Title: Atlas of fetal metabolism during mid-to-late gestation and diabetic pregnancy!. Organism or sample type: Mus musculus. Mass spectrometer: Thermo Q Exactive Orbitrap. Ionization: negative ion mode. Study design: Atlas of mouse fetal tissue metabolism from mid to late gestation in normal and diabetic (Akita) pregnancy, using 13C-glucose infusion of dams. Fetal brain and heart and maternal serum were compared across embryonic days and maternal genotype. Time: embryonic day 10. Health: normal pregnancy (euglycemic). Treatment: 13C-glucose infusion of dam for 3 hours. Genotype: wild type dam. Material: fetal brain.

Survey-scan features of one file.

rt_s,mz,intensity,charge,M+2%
224,71.012,1.1e5,-,-
224,408.114,9.4e4,1,-
224,215.128,7.1e4,-,-
224,210.985,5.9e4,-,-
224,400.091,4.6e4,-,-
224,182.930,4.0e4,-,-
224,153.029,3.9e4,-,-
224,180.040,3.3e4,-,-
224,362.968,3.1e4,-,-
224,371.037,2.1e4,-,-
224,182.942,1.7e4,-,-
224,422.073,1.6e4,-,-
224,107.059,1.5e4,-,-
227,110.974,7.2e4,-,-
227,370.954,3.6e4,-,-
227,170.019,2.4e4,-,-
227,301.072,1.9e4,-,-
227,328.106,1.3e4,-,-
227,142.086,1.1e4,-,-
230,356.028,2.2e5,1,14
230,385.128,1.3e5,1,14
230,187.999,3.6e4,-,-
230,185.029,2.6e4,-,-
230,190.017,2.5e4,-,-
230,218.191,2.4e4,-,-
230,166.046,2.3e4,-,-
230,250.978,1.9e4,-,-
230,251.078,1.8e4,-,-
230,417.959,1.6e4,-,-
230,178.993,1.3e4,-,-
230,192.077,1.2e4,-,-
230,94.982,9.5e3,-,-
233,112.050,1.7e5,-,-
233,133.051,6.1e4,-,-
233,298.105,5.0e4,-,-
233,147.065,4.6e4,-,-
233,100.003,4.1e4,-,-
233,72.992,3.3e4,-,-
233,175.060,2.8e4,-,-
233,202.071,1.7e4,-,-
233,440.946,1.2e4,-,-
236,339.982,9.7e4,-,-
236,180.032,4.5e4,-,-
236,165.993,2.5e4,-,-
236,179.010,2.5e4,-,-
236,377.105,2.3e4,-,-
236,379.171,2.2e4,-,-
236,166.009,2.1e4,-,-
236,373.053,1.3e4,-,-
236,460.175,1.1e4,-,-
240,142.050,1.7e5,1,-
240,139.997,1.3e5,-,-
240,190.071,1.2e5,1,-
240,235.071,9.2e4,-,-
240,182.938,8.0e4,-,-
240,173.044,5.5e4,-,-
240,193.081,5.2e4,-,-
240,164.095,3.5e4,-,-
240,368.028,2.7e4,-,-
240,164.057,2.5e4,-,-
240,184.935,2.5e4,-,-
240,74.023,2.5e4,-,-
240,163.039,2.0e4,-,-
240,400.160,1.6e4,-,-
240,174.055,1.5e4,-,-
243,338.036,1.3e5,1,-
243,258.920,6.3e4,-,-
243,147.044,6.2e4,-,-
243,79.956,6.1e4,-,-
243,150.022,5.4e4,-,-
243,199.038,4.2e4,-,-
243,182.930,4.0e4,-,-
243,165.996,3.4e4,-,-
243,84.950,3.0e4,-,-
243,351.131,2.9e4,-,-
243,103.050,2.7e4,-,-
243,93.016,2.6e4,-,-
243,355.015,2.5e4,-,-
243,166.040,2.4e4,-,-
243,165.960,2.3e4,-,-
243,300.124,2.2e4,-,-
243,179.058,2.1e4,-,-
243,166.024,2.1e4,-,-
246,183.041,1.1e5,-,-
246,82.953,8.6e4,-,-
246,164.125,4.5e4,-,-
246,164.014,3.4e4,-,-
246,350.108,3.2e4,-,-
246,216.087,3.2e4,-,-
246,164.047,3.2e4,-,-
246,103.066,3.0e4,-,-
246,248.053,2.3e4,-,-
246,410.086,2.0e4,-,-
246,77.013,2.0e4,-,-
246,260.059,2.0e4,-,-
246,266.010,1.9e4,-,-
246,198.023,1.8e4,-,-
246,130.021,1.4e4,-,-
249,182.955,8.4e4,-,-
249,110.023,3.3e4,-,-
